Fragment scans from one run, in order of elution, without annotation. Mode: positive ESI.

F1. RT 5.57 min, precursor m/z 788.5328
374.3252: 100, 639.0742: 59, 732.4408: 56, 778.3980: 53,
485.2939: 52, 183.0977: 50, 786.0512: 50, 475.2151: 49,
375.3310: 47, 518.2374: 47, 785.1197: 47, 209.1014: 46,
472.1745: 46, 434.1481: 45, 197.1168: 43, 255.2357: 43,
595.3208: 43, 705.4256: 43, 300.2828: 42, 364.2689: 42,
189.8260: 41, 205.1176: 41, 106.0701: 40, 314.1297: 40,
779.8756: 40, 165.9123: 39, 256.2335: 39, 505.3479: 39,
599.2556: 39, 119.0888: 38, 490.2120: 38, 533.0061: 38,
701.2542: 38, 757.3380: 38, 255.2803: 37, 204.8925: 36

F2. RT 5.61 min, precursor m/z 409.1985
409.2004: 100, 186.1668: 22, 379.7638: 20, 295.2245: 18,
321.1452: 17, 262.7880: 15, 389.8276: 15, 311.2230: 13,
371.2068: 13, 325.3853: 12, 327.1107: 12, 407.2438: 11,
335.0735: 11, 368.2221: 11, 377.2665: 11, 407.1997: 11,
373.2379: 10, 393.2654: 10, 375.2553: 8, 263.0363: 7,
405.3865: 4, 272.8345: 4

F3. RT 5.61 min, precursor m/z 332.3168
332.3152: 100, 296.2958: 36, 271.2491: 23, 191.0370: 22,
312.0064: 19, 315.1923: 18, 314.3060: 17, 291.1253: 17,
299.1493: 17, 317.0960: 17, 207.1204: 17, 165.1698: 16,
315.3089: 16, 256.2446: 15, 266.2835: 15, 298.9669: 15,
330.2849: 13, 330.1809: 12, 262.3138: 10

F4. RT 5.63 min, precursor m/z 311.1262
311.1268: 100, 142.9419: 68, 227.1322: 35, 309.1272: 34,
195.0853: 34, 95.0928: 32, 150.0926: 32, 170.0859: 31,
118.1352: 31, 198.1045: 29, 268.2586: 29, 221.0320: 29,
309.1568: 25, 195.1465: 25, 265.1288: 24, 137.0523: 23,
295.2315: 23, 158.9982: 22, 154.9292: 19, 261.1002: 18,
259.9278: 17, 123.9058: 14, 296.2994: 13, 175.0503: 9

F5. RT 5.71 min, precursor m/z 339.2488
299.1685: 100, 337.1049: 100, 339.2489: 100, 279.1989: 65,
189.9546: 57, 300.1639: 53, 78.0168: 52, 150.8298: 52,
169.0982: 52, 337.2309: 51, 247.0960: 47, 277.2601: 47,
295.1660: 47, 324.3052: 46, 321.3089: 44, 165.0851: 42,
292.3010: 39, 306.0935: 37, 255.2386: 35, 337.0248: 35,
249.1423: 34, 281.1674: 33, 281.2075: 33, 281.0073: 32,
277.1773: 31, 213.1174: 16, 303.2139: 14, 321.1805: 14,
301.1555: 11

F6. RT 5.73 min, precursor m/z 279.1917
279.1927: 100, 235.1616: 43, 187.0638: 43, 221.0457: 38,
277.1741: 37, 210.1615: 34, 150.0607: 33, 175.0369: 32,
190.9654: 32, 207.9804: 31, 171.1410: 30, 250.0794: 29,
277.1376: 27, 232.0833: 22

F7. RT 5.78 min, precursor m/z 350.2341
140.0367: 100, 114.1482: 58, 232.1290: 48, 320.1865: 48,
293.1661: 46, 137.0941: 42, 209.1099: 42, 333.2907: 42,
291.1320: 42, 160.1242: 39, 258.9114: 37, 275.0512: 37,
218.1755: 35, 271.1442: 35, 291.1999: 33, 301.8193: 33,
165.0879: 31, 285.1158: 31, 219.1857: 29, 211.2016: 28,
81.9951: 27, 101.9481: 27, 256.1967: 27, 213.9872: 27,
253.0845: 27, 275.1965: 27, 350.2367: 27, 211.2218: 20,
311.1316: 19, 255.8528: 14

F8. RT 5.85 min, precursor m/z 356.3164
356.3112: 100, 354.3074: 34, 321.3127: 31, 314.1878: 28,
317.1879: 28, 295.2109: 27, 341.2543: 22, 210.1587: 22,
207.0000: 21, 255.2290: 21, 339.3636: 21, 353.7822: 21,
212.1396: 20, 115.0344: 19, 87.0442: 19, 338.3402: 19,
105.0660: 18, 270.1979: 18, 295.2722: 18, 282.2766: 17,
128.1368: 17, 337.3137: 17, 316.1857: 17, 339.2354: 17,
149.1261: 16, 312.2805: 16, 246.1391: 15, 354.1978: 14,
294.2028: 14, 303.2384: 13, 340.2544: 13, 348.7172: 12,
320.9596: 11

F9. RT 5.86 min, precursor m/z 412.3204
410.1886: 100, 285.0216: 93, 366.3949: 93, 270.2208: 92,
371.1874: 87, 292.2603: 85, 397.2058: 80, 151.0717: 77,
323.2386: 77, 194.1661: 75, 409.1897: 75, 410.4305: 75,
113.0664: 73, 130.9978: 72, 176.0891: 72, 349.1149: 72,
371.0226: 72, 149.1382: 70, 166.0430: 67, 364.6827: 67,
395.2845: 65, 306.2783: 63, 356.2032: 63, 322.9271: 62,
229.1579: 57, 369.3110: 57, 394.9680: 57, 334.0722: 55,
372.2387: 55, 175.1107: 53, 311.2087: 53, 329.9890: 53,
372.1619: 50, 271.9213: 47, 368.6956: 47, 370.1950: 45

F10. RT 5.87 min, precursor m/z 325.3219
325.3199: 100, 281.2928: 16, 141.1052: 8, 125.1059: 8,
255.1591: 8, 98.0851: 7, 189.0889: 7, 255.9990: 7,
289.0878: 7, 195.1878: 7, 285.2916: 7, 78.8858: 6,
155.0504: 6, 181.1664: 6, 279.2287: 6, 142.1069: 6,
206.0333: 6, 267.2427: 6, 285.3407: 6, 98.9819: 5,
308.3085: 5, 217.0077: 5, 126.1061: 5, 114.0737: 5,
129.0688: 5, 283.1766: 5, 268.1766: 5, 323.1813: 5,
135.1136: 4, 311.7354: 4, 282.2981: 4, 286.2895: 4,
322.3050: 4, 265.1673: 4, 284.1721: 4, 155.1147: 3

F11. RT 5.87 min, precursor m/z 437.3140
437.3122: 100, 397.7451: 20, 144.0780: 20, 123.0807: 19,
357.1664: 18, 403.3691: 18, 291.2710: 17, 284.9509: 16,
391.2115: 16, 435.2281: 16, 418.7370: 13, 214.9867: 12,
418.2973: 12, 367.4125: 12, 410.2852: 12, 334.2394: 12,
315.1354: 11, 365.2224: 11, 397.1540: 11, 375.1700: 11,
421.3024: 11, 435.2596: 11, 224.1931: 11, 378.2098: 10,
371.8661: 9, 394.1930: 9, 395.1774: 9, 379.3369: 9,
369.2114: 8, 285.7914: 6, 340.0971: 6, 105.0741: 4,
397.3484: 3, 274.0716: 2

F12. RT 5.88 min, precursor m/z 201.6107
96.9374: 100, 128.1007: 94, 131.0004: 87, 160.0158: 28

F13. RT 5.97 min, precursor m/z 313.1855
298.3097: 100, 272.1316: 67, 259.0618: 59, 91.0534: 46,
221.0309: 44, 130.9932: 42, 293.2205: 39, 299.7620: 34,
129.0666: 32, 287.2501: 32, 208.1928: 28, 301.1211: 22,
171.0108: 15

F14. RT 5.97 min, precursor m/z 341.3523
341.3512: 100, 296.2979: 27, 97.0982: 12, 238.1097: 12,
225.1387: 11, 240.2518: 11, 320.1613: 11, 207.0143: 10,
297.3000: 10, 299.0870: 10, 177.0516: 9, 252.1339: 9,
339.3525: 9, 258.0058: 9, 281.1441: 8, 133.0833: 8,
163.0764: 8, 339.2572: 8, 337.1089: 5, 325.3132: 5,
190.1686: 4, 202.1129: 3

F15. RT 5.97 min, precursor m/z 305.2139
305.2138: 100, 269.1357: 74, 91.0553: 72, 212.2352: 62,
246.2140: 58, 287.2046: 51, 303.1828: 37, 91.9233: 33,
227.1648: 33, 211.2101: 21, 230.1561: 6

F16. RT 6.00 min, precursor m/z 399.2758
296.2956: 100, 357.1407: 33, 397.2943: 29, 383.1451: 20,
314.9907: 19, 93.0621: 18, 266.2671: 18, 354.1416: 18,
181.1183: 17, 278.7269: 16, 341.3610: 16, 195.0601: 16,
243.9429: 16, 298.3077: 16, 298.8222: 16, 383.2776: 16,
375.0623: 15, 356.1393: 15, 396.7855: 14, 169.1966: 14,
295.6861: 14, 297.2955: 14, 297.3379: 14, 355.1685: 14,
381.3009: 14, 397.2268: 14, 197.0357: 13, 211.1090: 13,
265.0929: 13, 378.2603: 13, 137.0918: 12, 387.7673: 12,
358.1527: 12, 380.3145: 12, 397.1820: 12

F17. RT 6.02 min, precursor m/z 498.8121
168.1061: 100, 496.3400: 80, 371.2260: 73, 483.2836: 70,
488.5302: 68, 470.2995: 65, 495.8348: 64, 184.0738: 63,
311.1212: 62, 146.0918: 61, 186.1180: 61, 194.0415: 61,
391.1254: 61, 188.0970: 56, 358.9593: 56, 498.8079: 55,
221.1317: 54, 358.1830: 53, 483.3142: 52, 177.1126: 51,
282.2768: 51, 476.1439: 51, 304.2791: 50, 435.2227: 50,
349.1895: 49, 401.7365: 49, 105.9430: 48, 133.0953: 47,
450.2677: 47, 477.2171: 47, 141.1645: 46, 350.1347: 46,
397.2576: 46, 459.1498: 44, 482.3521: 44, 493.2304: 44

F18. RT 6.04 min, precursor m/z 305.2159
287.2004: 100, 207.0516: 79, 131.0685: 66, 114.1354: 65,
218.8735: 65, 291.2508: 63, 92.0569: 62, 239.1735: 57,
161.1280: 53, 212.2324: 53, 292.6892: 53, 262.9716: 49,
303.1141: 43, 283.2605: 40, 117.9210: 38, 285.0553: 35,
230.8330: 25

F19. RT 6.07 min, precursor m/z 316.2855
172.1866: 100, 255.2291: 100, 197.0440: 98, 245.8457: 94,
301.2523: 88, 223.0771: 87, 105.0293: 83, 127.1699: 83,
118.0442: 81, 231.1232: 81, 307.0833: 81, 301.2074: 77,
127.0129: 73, 161.9829: 67, 316.2860: 63, 271.0785: 46,
303.7375: 44, 119.0604: 40, 79.9162: 35, 134.9980: 23,
312.7483: 23

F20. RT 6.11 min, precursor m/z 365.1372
365.1349: 100, 306.0591: 9, 335.1901: 8, 351.1186: 8,
154.0288: 7, 288.1584: 7, 147.1207: 7, 171.1568: 6,
262.9879: 6, 291.9205: 5, 363.2137: 5, 363.1038: 5,
250.9648: 4, 298.7846: 3, 211.1265: 2, 296.3404: 2

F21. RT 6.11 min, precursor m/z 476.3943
476.3925: 100, 351.1315: 69, 133.0849: 46, 221.1387: 46,
474.2776: 31, 124.0764: 31, 133.1028: 31, 161.1307: 31,
370.1570: 31, 199.1266: 28, 210.1214: 28, 414.2619: 28,
441.3765: 27, 142.9815: 26, 357.1744: 26, 384.0263: 26,
102.0667: 25, 169.1165: 23, 457.2455: 23, 117.0906: 23,
305.7981: 23, 388.9010: 23, 467.2791: 23, 429.2071: 22,
321.0490: 22, 462.3578: 21, 473.3178: 21, 392.1534: 20,
462.1140: 20, 352.1374: 19, 369.1447: 19, 410.1648: 18,
459.1284: 18, 340.2370: 18, 134.0887: 17, 371.1379: 17

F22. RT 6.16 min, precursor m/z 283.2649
283.2663: 100, 281.2519: 41, 225.1864: 39, 105.0700: 37,
149.1332: 36, 111.0649: 35, 194.0024: 33, 120.0919: 29,
232.0953: 29, 189.8366: 27, 114.9873: 26, 248.2415: 26,
168.1161: 25, 227.8071: 23, 273.1005: 21, 134.9979: 19,
281.7350: 12, 98.0614: 6

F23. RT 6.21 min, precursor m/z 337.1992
337.1978: 100, 247.1145: 37, 335.1829: 36, 95.0831: 35,
268.9695: 29, 303.3080: 27, 227.1210: 27, 216.9406: 25,
230.0960: 24, 255.2485: 24, 335.2150: 24, 281.0711: 23,
321.3308: 22, 297.0843: 20, 296.9574: 19, 295.0332: 17,
163.0716: 12, 299.9140: 12, 276.1549: 10, 299.1631: 9,
293.1697: 8, 298.1486: 5

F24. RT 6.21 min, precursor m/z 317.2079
315.2253: 100, 317.2086: 33, 224.7987: 13, 125.1383: 12,
307.8549: 11, 315.0984: 11, 277.0783: 10, 301.2216: 10,
271.1251: 9, 166.9766: 9, 271.1961: 9, 301.0870: 9,
241.1599: 8, 272.7196: 8, 151.0914: 8, 261.0776: 7,
315.3408: 7, 236.0692: 4, 284.1289: 4

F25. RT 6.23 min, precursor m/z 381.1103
381.1070: 100, 297.2378: 42, 207.0659: 38, 341.9937: 38,
141.0911: 36, 244.8794: 36, 267.1251: 36, 239.1981: 35,
123.1161: 33, 238.9950: 31, 329.2094: 31, 379.2441: 31,
124.0519: 30, 307.1008: 30, 322.2408: 29, 335.2409: 29,
298.2514: 28, 379.2131: 27, 361.1720: 25, 365.2074: 22,
299.2524: 22, 332.6588: 20, 259.2669: 19, 244.9853: 16,
323.1525: 8, 321.2734: 8, 244.2803: 4, 273.0645: 4

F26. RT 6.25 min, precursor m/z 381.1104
381.1069: 100, 379.3060: 51, 97.0982: 49, 140.0505: 48,
237.0729: 44, 351.1966: 44, 157.9782: 42, 339.1548: 38,
341.2837: 38, 358.2091: 37, 207.1203: 35, 366.2729: 35,
157.1239: 33, 379.2014: 32, 266.0625: 30, 298.2375: 29,
215.0597: 21, 379.2440: 20, 157.8357: 18, 321.0415: 13,
198.0370: 12, 189.1354: 11, 237.7720: 5

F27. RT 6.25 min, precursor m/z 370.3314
370.3316: 100, 309.2765: 16, 310.3158: 16, 283.2632: 13,
368.1386: 12, 355.2791: 9, 141.0887: 8, 327.1929: 8,
311.0893: 7, 356.1104: 7, 115.0557: 7, 341.1807: 7,
103.9450: 7, 355.6937: 7, 286.9129: 7, 368.7681: 6,
243.2036: 6, 345.2029: 6, 111.0020: 6, 333.0799: 6,
368.2523: 6, 191.1111: 5, 328.2019: 5, 142.1354: 5,
283.9105: 5, 287.0815: 5, 281.2410: 5, 333.9849: 5,
367.4546: 5, 143.9515: 5, 125.0246: 5, 282.2531: 5,
313.1813: 5, 353.2695: 5, 368.2982: 5, 363.8698: 4

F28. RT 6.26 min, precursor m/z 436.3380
358.2131: 100, 353.2508: 85, 297.2445: 79, 232.1046: 77,
434.2223: 77, 293.2511: 76, 143.1384: 74, 346.3872: 67,
351.2264: 65, 334.7126: 64, 393.1467: 64, 412.1780: 64,
300.0791: 62, 201.1155: 61, 357.2305: 59, 361.8947: 59,
371.1566: 59, 400.2775: 59, 434.3758: 59, 177.1178: 56,
393.1743: 56, 421.2891: 53, 119.0887: 48, 225.1567: 47,
286.2155: 42, 197.0608: 41, 208.1440: 41, 360.7598: 38

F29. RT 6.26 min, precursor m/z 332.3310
332.3294: 100, 119.0850: 53, 330.3331: 34, 100.0679: 24,
311.2543: 22, 312.3296: 22, 260.1681: 18, 256.9903: 18,
300.1687: 18, 265.1511: 17, 287.1253: 16, 293.2375: 15,
239.9805: 15, 314.2176: 15, 273.0052: 14, 115.0557: 13,
181.9307: 13, 290.1886: 13, 295.2961: 13, 307.1147: 13,
294.1720: 12, 319.9655: 12, 330.2059: 12, 120.0854: 10,
290.8942: 10, 291.0673: 9, 330.7305: 9, 307.2402: 7,
274.9355: 7, 315.0754: 6, 303.6682: 5

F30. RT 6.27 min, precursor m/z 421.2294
421.2292: 100, 341.2658: 67, 342.2708: 27, 365.1403: 7,
373.0570: 7, 146.1013: 7, 220.1295: 7, 351.9990: 7,
203.0478: 6, 293.7695: 6, 221.0503: 6, 359.0195: 6,
359.2080: 6, 339.7781: 6, 245.1878: 5, 343.3420: 5,
222.1834: 5, 311.7145: 5, 380.1282: 5, 274.9158: 5,
348.2454: 5, 343.2793: 5, 314.7647: 5, 342.3250: 5,
345.6839: 5, 237.1741: 5, 237.8089: 4, 307.3484: 4,
341.1808: 4, 345.2844: 4, 363.2704: 4, 384.0884: 4,
341.9054: 4, 419.1814: 4, 331.7991: 4, 348.3271: 4

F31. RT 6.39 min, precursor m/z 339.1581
339.1550: 100, 221.2112: 30, 337.1066: 27, 297.1831: 25,
301.1385: 23, 81.0319: 21, 221.1136: 21, 263.9791: 21,
295.1695: 21, 323.7319: 21, 337.1734: 20, 265.0148: 19,
305.2131: 19, 226.2178: 18, 250.0571: 18, 330.2020: 18,
296.1651: 16, 323.2558: 13, 244.7981: 11, 335.6961: 9,
296.3227: 8, 151.8136: 2

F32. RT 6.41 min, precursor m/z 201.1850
201.1878: 100, 179.0775: 29, 107.0847: 29, 97.9903: 23,
130.9953: 22, 103.0782: 21, 165.1617: 21, 128.9488: 20,
149.1306: 18, 145.1212: 12, 153.9543: 12, 115.0875: 5

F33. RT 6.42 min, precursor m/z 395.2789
395.2758: 100, 309.2741: 40, 223.0708: 35, 123.0805: 35,
199.0237: 31, 265.0761: 31, 195.1190: 29, 134.0860: 27,
365.3550: 27, 133.0992: 26, 296.1648: 25, 353.2165: 25,
344.2491: 24, 157.1960: 23, 306.1558: 23, 393.2565: 23,
115.0512: 23, 301.1520: 23, 135.1157: 22, 393.2249: 22,
239.1361: 21, 375.9987: 21, 163.1118: 21, 393.3354: 20,
378.3834: 19, 355.1266: 18, 379.2472: 18, 302.1471: 17,
357.1960: 17, 340.3095: 13, 307.2815: 11, 339.1577: 11,
390.0428: 9, 252.0687: 6

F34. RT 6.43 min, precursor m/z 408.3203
408.3168: 100, 132.1000: 37, 371.3017: 36, 133.0878: 34,
209.0462: 31, 291.1789: 31, 245.0751: 28, 249.2174: 28,
389.2610: 28, 393.3591: 28, 257.0441: 27, 131.0819: 26,
239.1545: 25, 341.1581: 25, 367.2594: 25, 374.7032: 23,
195.1181: 22, 367.1526: 22, 233.0723: 21, 235.1795: 21,
394.3347: 20, 235.0971: 20, 370.1637: 20, 351.0058: 17,
349.2853: 16, 400.1693: 16, 372.2994: 16, 371.1675: 11

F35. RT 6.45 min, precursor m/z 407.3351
257.2497: 100, 405.2493: 82, 239.1503: 81, 361.1827: 79,
148.0366: 78, 387.1750: 73, 393.3355: 73, 133.0854: 71,
407.3401: 71, 240.1435: 68, 405.3425: 68, 349.1478: 67,
145.1021: 65, 197.1918: 63, 311.2714: 63, 405.2213: 59,
405.2894: 59, 255.1747: 57, 293.1348: 57, 366.0172: 56,
377.1187: 56, 407.3323: 51, 177.1069: 49, 365.2828: 49,
317.7050: 48, 163.0355: 46, 349.1776: 43, 389.3004: 30,
377.1805: 16, 341.8606: 8

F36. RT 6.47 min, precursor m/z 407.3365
239.1502: 100, 407.3321: 86, 377.7146: 74, 347.0800: 59,
311.2788: 58, 207.0200: 53, 376.1575: 49, 383.2267: 49,
243.1291: 47, 347.3507: 43, 311.2542: 42, 307.2052: 40,
181.1021: 39, 405.3299: 39, 177.1124: 38, 273.2124: 37,
190.9873: 36, 222.1328: 34, 393.3242: 32, 349.1705: 30,
169.0154: 28, 365.1622: 28, 182.7933: 27, 281.0473: 24,
375.2124: 20, 178.9792: 12, 320.7580: 6

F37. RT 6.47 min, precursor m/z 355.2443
355.2438: 100, 353.3004: 14, 353.3487: 12, 195.1322: 7,
208.8134: 7, 267.1185: 7, 304.7545: 7, 335.1532: 7,
259.0906: 7, 283.2670: 6, 115.9968: 6, 326.2901: 6,
251.1063: 6, 245.2250: 6, 309.3426: 6, 163.1425: 6,
164.0308: 6, 292.1207: 5, 263.1877: 5, 324.2837: 5,
353.1725: 5, 209.0407: 5, 153.0988: 5, 269.0018: 5,
279.2287: 5, 310.3350: 5, 338.3377: 5, 285.7207: 5,
331.3019: 5, 350.1008: 5, 323.6569: 4, 212.1772: 4,
337.3318: 4, 293.2033: 3, 172.7982: 3, 281.2442: 3

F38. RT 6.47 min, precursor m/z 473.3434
473.3445: 100, 199.1250: 31, 146.0916: 18, 177.1071: 17,
275.1632: 17, 403.9968: 16, 155.0924: 16, 210.1124: 16,
392.2119: 15, 413.1971: 15, 311.7073: 15, 133.0820: 15,
158.9603: 15, 274.1704: 14, 471.2843: 14, 251.1315: 14,
168.1162: 13, 199.2514: 13, 221.1344: 13, 441.7690: 13,
283.1833: 13, 397.1500: 13, 267.2323: 12, 285.2500: 12,
438.2874: 12, 471.3390: 12, 410.1602: 12, 427.1393: 11,
430.2420: 11

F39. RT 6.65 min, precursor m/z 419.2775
419.2768: 100, 417.3763: 34, 416.3725: 22, 312.2963: 4,
132.1006: 4, 311.3009: 4, 133.1048: 3, 333.1671: 3,
376.4163: 2, 311.2931: 2, 210.1154: 2, 267.7011: 2,
344.8333: 2, 228.1257: 2, 371.7934: 2, 199.1307: 2,
293.1319: 2, 112.0508: 2, 334.1700: 2, 407.0026: 2,
365.0172: 2, 415.7209: 2, 141.8248: 2, 299.7414: 2,
312.9947: 2, 353.7073: 2, 417.0367: 2, 274.9521: 2,
326.2363: 2, 380.7298: 2, 280.2140: 1, 141.0485: 1,
390.4091: 1, 384.4082: 1, 222.1003: 1, 334.2068: 1

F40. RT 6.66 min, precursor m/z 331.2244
331.2218: 100, 240.2704: 22, 312.2347: 10, 221.1522: 9,
219.1296: 9, 313.2729: 9, 329.2013: 8, 241.0700: 6,
241.2585: 5, 291.0266: 5, 308.9134: 5, 230.9781: 4,
240.8383: 2, 164.0768: 1, 273.7308: 1, 325.2881: 1

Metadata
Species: Homo sapiens
Mass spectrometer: maXis
Preparation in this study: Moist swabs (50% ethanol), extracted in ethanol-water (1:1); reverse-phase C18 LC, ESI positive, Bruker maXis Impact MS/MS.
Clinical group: healthy
Extract: ethanol-water (1:1)
Method: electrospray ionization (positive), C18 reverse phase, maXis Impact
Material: skin swab
Data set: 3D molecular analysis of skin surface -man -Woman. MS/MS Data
